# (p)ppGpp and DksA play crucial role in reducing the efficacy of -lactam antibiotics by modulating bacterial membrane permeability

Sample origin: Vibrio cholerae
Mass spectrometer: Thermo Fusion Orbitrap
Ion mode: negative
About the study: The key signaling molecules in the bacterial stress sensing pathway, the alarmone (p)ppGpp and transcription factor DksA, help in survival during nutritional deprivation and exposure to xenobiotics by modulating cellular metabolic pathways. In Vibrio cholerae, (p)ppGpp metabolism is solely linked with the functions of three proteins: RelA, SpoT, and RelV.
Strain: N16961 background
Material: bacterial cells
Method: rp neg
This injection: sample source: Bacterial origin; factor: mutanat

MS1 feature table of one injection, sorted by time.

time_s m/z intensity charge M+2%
536 94.995 2.0e4 - -
536 347.014 2.0e4 - -
536 285.017 1.8e4 - -
536 92.928 1.5e4 - -
536 229.009 1.4e4 - -
536 197.003 1.2e4 - -
536 504.865 1.0e4 - -
536 378.984 9.5e3 - -
538 283.001 3.5e4 - -
538 362.941 3.3e4 - -
538 274.992 3.0e4 - -
538 315.007 2.8e4 - -
538 343.019 2.7e4 - -
538 394.976 2.3e4 - -
538 417.156 2.2e4 - -
538 254.986 1.9e4 - -
538 588.898 1.8e4 - -
538 270.981 1.8e4 - -
538 537.901 1.7e4 - -
538 317.023 1.7e4 - -
538 368.890 1.7e4 - -
538 429.037 1.5e4 - -
538 308.916 1.5e4 - -
538 389.025 1.4e4 - -
538 578.869 1.2e4 - -
538 251.011 1.2e4 - -
538 402.985 1.2e4 - -
538 282.941 9.2e3 - -
538 313.881 8.9e3 - -
540 374.907 3.2e4 - -
540 520.910 3.1e4 - -
540 307.019 2.6e4 - -
540 286.992 2.4e4 - -
540 433.048 2.3e4 - -
540 267.006 2.3e4 - -
540 255.922 2.1e4 - -
540 227.011 2.1e4 - -
540 318.999 2.0e4 - -
540 240.929 2.0e4 - -
540 220.984 1.7e4 - -
540 90.993 1.4e4 - -
540 359.993 1.4e4 - -
540 605.888 1.2e4 - -
540 486.903 1.1e4 - -
540 328.904 1.0e4 - -
540 228.903 9.7e3 - -
542 287.012 3.4e4 - -
542 344.996 3.1e4 - -
542 157.012 3.1e4 - -
542 421.011 2.5e4 - -
542 316.987 1.8e4 - -
542 114.990 1.1e4 - -
542 289.028 1.1e4 - -
542 266.986 1.0e4 - -
542 565.031 8.7e3 - -
542 301.028 8.7e3 - -
544 447.027 2.4e4 - -
544 174.002 2.3e4 - -
544 385.031 1.2e4 - -
544 216.937 1.1e4 - -
545 367.020 2.6e4 - -
545 312.991 2.6e4 - -
545 293.003 1.9e4 - -
545 381.035 1.3e4 - -
545 507.028 1.1e4 - -
547 272.997 3.4e4 - -
547 389.006 3.4e4 - -
547 162.982 3.0e4 - -
547 319.019 2.8e4 - -
547 214.994 2.5e4 - -
547 292.983 2.2e4 - -
547 375.026 1.9e4 - -
547 379.020 1.8e4 - -
547 299.012 1.8e4 - -
547 349.029 1.4e4 - -
547 383.051 1.3e4 - -
547 461.043 1.0e4 - -
549 104.954 3.4e4 - -
549 365.004 3.3e4 - -
549 258.981 3.2e4 - -
549 453.018 2.4e4 - -
549 481.012 2.4e4 - -
549 404.981 2.1e4 - -
549 398.990 1.9e4 - -
549 479.034 1.9e4 - -
549 510.882 1.9e4 - -
549 313.009 1.8e4 - -
549 295.002 1.6e4 - -
551 465.018 3.4e4 - -
551 339.005 2.8e4 - -
551 401.042 2.0e4 - -
551 170.944 1.3e4 - -
551 360.974 1.0e4 - -
552 468.993 3.2e4 - -
552 463.161 2.8e4 - -
552 393.016 2.8e4 - -
552 497.024 2.8e4 - -
552 296.978 2.7e4 - -
552 377.004 2.6e4 - -
552 483.045 2.6e4 - -
552 431.032 2.4e4 - -
554 290.987 2.9e4 - -
554 436.987 2.9e4 - -
554 463.002 2.4e4 - -
554 178.994 1.7e4 - -
554 366.984 1.7e4 - -
554 146.961 1.5e4 - -
554 336.993 1.4e4 - -
554 415.058 1.3e4 - -
556 515.014 3.3e4 - -
556 368.999 1.8e4 - -
556 411.026 1.7e4 - -
556 359.013 1.7e4 - -
556 391.020 1.5e4 - -
556 330.983 1.4e4 - -
556 339.025 1.4e4 - -
558 397.010 3.0e4 - -
558 399.026 2.2e4 - -
558 349.009 2.0e4 - -
558 310.993 2.0e4 - -
560 411.007 3.3e4 - -
560 406.996 3.1e4 - -
560 317.003 3.1e4 - -
560 367.000 2.7e4 - -
560 381.015 2.5e4 - -
560 345.015 2.2e4 - -
560 312.992 2.1e4 - -
560 394.891 1.8e4 - -
560 613.012 1.7e4 - -
560 435.027 1.6e4 - -
560 577.032 1.5e4 - -
560 327.008 1.4e4 - -
560 363.024 1.2e4 - -
561 547.021 3.1e4 - -
561 400.985 3.0e4 - -
561 481.029 3.0e4 - -
561 533.042 2.9e4 - -
561 529.030 2.7e4 - -
561 357.015 2.7e4 - -
561 445.011 2.1e4 - -
561 515.051 2.1e4 - -
561 403.021 2.0e4 - -
561 425.023 1.8e4 - -
561 427.021 1.8e4 - -
561 326.904 1.7e4 - -
561 369.015 1.7e4 - -
561 465.054 1.6e4 - -
561 280.986 1.6e4 - -
561 308.978 1.5e4 - -
561 460.987 1.5e4 - -
561 421.028 1.4e4 - -
561 492.993 1.3e4 - -
561 334.977 1.3e4 - -
561 559.041 1.2e4 - -
561 413.042 1.2e4 - -
561 491.033 1.2e4 - -
561 601.013 1.1e4 - -
563 394.994 3.1e4 - -
563 356.995 2.9e4 - -
563 363.005 2.8e4 - -
563 429.017 2.6e4 - -
563 392.981 2.5e4 - -
563 409.010 2.0e4 - -
563 457.029 1.9e4 - -
563 463.039 1.8e4 - -
563 383.031 1.4e4 - -
563 454.978 1.2e4 - -
565 332.979 2.1e4 - -
565 448.987 1.7e4 - -
565 286.976 1.3e4 - -
567 344.979 2.9e4 - -
567 362.988 2.5e4 - -
569 321.211 2.9e4 - -
569 364.985 2.5e4 - -
569 330.999 2.3e4 - -
570 447.007 3.4e4 - -
570 480.310 2.7e4 - -
570 387.006 2.6e4 - -
570 443.013 2.4e4 - -
570 512.998 2.4e4 - -
570 412.985 2.3e4 - -
570 424.986 2.2e4 - -
570 342.980 1.6e4 - -
572 380.996 3.5e4 - -
572 471.008 2.9e4 - -
572 439.019 2.8e4 - -
572 479.014 2.7e4 - -
572 513.035 2.5e4 - -
572 480.993 2.4e4 - -
572 475.019 2.4e4 - -
572 561.036 2.3e4 - -
572 459.007 2.2e4 - -
572 545.042 2.2e4 - -
572 407.014 2.1e4 - -
572 493.029 1.7e4 - -
572 467.033 1.6e4 - -
574 579.027 3.4e4 - -
574 565.048 3.0e4 - -
574 488.998 3.0e4 - -
574 543.026 2.6e4 - -
574 438.983 2.5e4 - -
574 485.024 2.4e4 - -
574 441.016 1.9e4 - -
574 568.987 1.9e4 - -
574 525.035 1.8e4 - -
574 549.036 1.7e4 - -
574 541.030 1.7e4 - -
574 413.022 1.7e4 - -
574 499.039 1.6e4 - -
574 258.916 1.6e4 - -
574 527.051 1.5e4 - -
574 663.009 1.5e4 - -
574 498.984 1.4e4 - -
576 352.984 3.4e4 - -
576 615.008 3.3e4 - -
576 399.006 3.3e4 - -
576 518.990 3.0e4 - -
576 550.996 3.0e4 - -
576 368.979 2.7e4 - -
576 597.054 2.5e4 - -
576 401.022 2.3e4 - -
576 567.027 2.1e4 - -
576 395.014 2.0e4 - -
576 486.984 2.0e4 - -
576 406.976 2.0e4 - -
576 174.002 1.7e4 - -
576 543.046 1.5e4 - -
576 433.028 1.5e4 - -
576 495.045 1.5e4 - -
576 579.064 1.4e4 - -
577 565.011 3.4e4 - -
577 404.997 3.2e4 - -
577 497.004 3.2e4 - -
577 529.011 3.2e4 - -
577 482.989 3.2e4 - -
577 514.995 3.0e4 - -
577 503.015 2.9e4 - -
577 427.001 2.8e4 - -
577 439.001 2.7e4 - -
577 384.990 2.6e4 - -
577 545.005 2.5e4 - -
577 413.004 2.5e4 - -
577 711.027 2.3e4 - -
577 478.995 2.2e4 - -
577 659.015 2.0e4 - -
577 517.030 1.9e4 - -
577 627.045 1.9e4 - -
577 461.023 1.9e4 - -
577 336.973 1.8e4 - -
577 509.024 1.7e4 - -
577 495.027 1.7e4 - -
577 489.035 1.5e4 - -
577 627.027 1.4e4 - -
577 581.043 1.4e4 - -
579 419.012 3.5e4 - -
579 457.010 3.4e4 - -
579 493.010 3.4e4 - -
579 615.045 3.3e4 - -
579 583.002 3.2e4 - -
579 665.042 3.2e4 - -
579 461.004 3.0e4 - -
579 348.990 3.0e4 - -
579 613.029 2.9e4 - -
579 507.026 2.6e4 - -
579 679.021 2.5e4 - -
579 527.014 2.5e4 - -
579 476.980 2.3e4 - -
579 506.989 2.3e4 - -
579 562.996 2.3e4 - -
579 559.021 2.2e4 - -
579 661.030 2.2e4 - -
579 547.057 2.1e4 - -
579 573.017 1.8e4 - -
579 577.047 1.7e4 - -
579 505.029 1.4e4 - -
581 531.026 3.1e4 - -
581 428.997 3.0e4 - -
581 629.024 2.9e4 - -
581 697.048 2.8e4 - -
581 451.019 2.7e4 - -
581 444.992 2.7e4 - -
581 414.982 2.6e4 - -
581 431.012 2.6e4 - -
581 585.018 2.5e4 - -
581 446.988 2.4e4 - -
581 627.008 2.2e4 - -
581 593.043 1.6e4 - -
581 459.027 1.3e4 - -
583 747.517 3.4e4 - -
583 647.015 3.1e4 - -
583 511.001 3.1e4 - -
583 456.992 2.7e4 - -
583 665.005 2.7e4 - -
583 645.036 2.5e4 - -
583 600.993 2.4e4 - -
583 425.004 2.4e4 - -
583 535.021 2.2e4 - -
583 523.019 2.2e4 - -
583 477.017 2.1e4 - -
583 591.008 1.9e4 - -
583 645.018 1.8e4 - -
583 462.982 1.7e4 - -
583 575.033 1.5e4 - -
585 547.001 3.5e4 - -
585 579.008 3.4e4 - -
585 469.009 3.3e4 - -
585 552.992 3.0e4 - -
585 449.003 3.0e4 - -
585 596.998 2.9e4 - -
585 590.989 2.9e4 - -
585 450.982 2.9e4 - -
585 430.994 2.8e4 - -
585 663.026 2.8e4 - -
585 521.005 2.8e4 - -
585 525.016 2.7e4 - -
585 511.020 2.5e4 - -
585 577.011 2.5e4 - -
585 476.998 2.5e4 - -
585 611.014 2.5e4 - -
585 593.023 2.4e4 - -
585 513.018 2.4e4 - -
585 398.987 2.4e4 - -
585 489.016 2.3e4 - -
585 647.051 2.3e4 - -
585 501.017 2.3e4 - -
585 799.454 2.3e4 - -
585 693.037 2.2e4 - -
585 611.033 2.1e4 - -
585 491.014 2.1e4 - -
585 609.017 2.0e4 - -
585 641.024 2.0e4 - -
585 677.042 2.0e4 - -
585 459.327 2.0e4 - -
585 442.995 2.0e4 - -
585 599.033 2.0e4 - -
585 697.012 1.9e4 - -
585 488.980 1.9e4 - -
585 482.261 1.9e4 - -
585 530.989 1.9e4 - -
585 675.026 1.9e4 - -
585 691.021 1.8e4 - -
585 539.033 1.8e4 - -
585 591.027 1.8e4 - -
585 629.060 1.7e4 - -
585 653.005 1.7e4 - -
585 657.017 1.7e4 - -
585 621.036 1.6e4 - -
585 675.045 1.6e4 - -
585 682.996 1.6e4 - -
585 667.021 1.6e4 - -
585 474.982 1.6e4 - -
585 580.987 1.5e4 - -
585 565.028 1.5e4 - -
585 649.030 1.5e4 - -
585 536.981 1.5e4 - -
585 657.036 1.4e4 - -
585 892.455 1.4e4 - -
585 162.839 1.4e4 - -
585 521.042 1.2e4 - -
586 632.999 3.1e4 - -
586 434.987 2.9e4 - -
586 495.008 2.7e4 - -
586 538.996 2.6e4 - -
586 543.007 2.5e4 - -
586 509.004 2.5e4 - -
586 571.002 2.4e4 - -
586 635.015 2.0e4 - -
586 644.999 2.0e4 - -
586 545.024 1.9e4 - -
586 625.030 1.8e4 - -
586 661.011 1.8e4 - -
586 521.023 1.7e4 - -
586 471.025 1.7e4 - -
586 571.039 1.6e4 - -
586 588.992 1.6e4 - -
586 402.981 1.5e4 - -
586 603.046 1.4e4 - -
588 561.017 3.1e4 - -
588 475.000 3.1e4 - -
588 715.039 2.6e4 - -
588 595.038 2.5e4 - -
588 520.986 2.5e4 - -
588 553.011 2.4e4 - -
588 422.988 2.3e4 - -
588 595.002 2.3e4 - -
588 532.986 2.3e4 - -
588 603.008 2.2e4 - -
588 539.014 2.1e4 - -
588 602.989 2.1e4 - -
588 515.031 2.0e4 - -
588 659.051 1.8e4 - -
588 643.039 1.8e4 - -
588 496.985 1.6e4 - -
588 598.996 1.6e4 - -
588 709.047 1.5e4 - -
588 483.026 1.5e4 - -
588 677.005 1.5e4 - -
588 746.452 1.5e4 - -
588 751.488 1.4e4 - -
588 685.011 1.4e4 - -
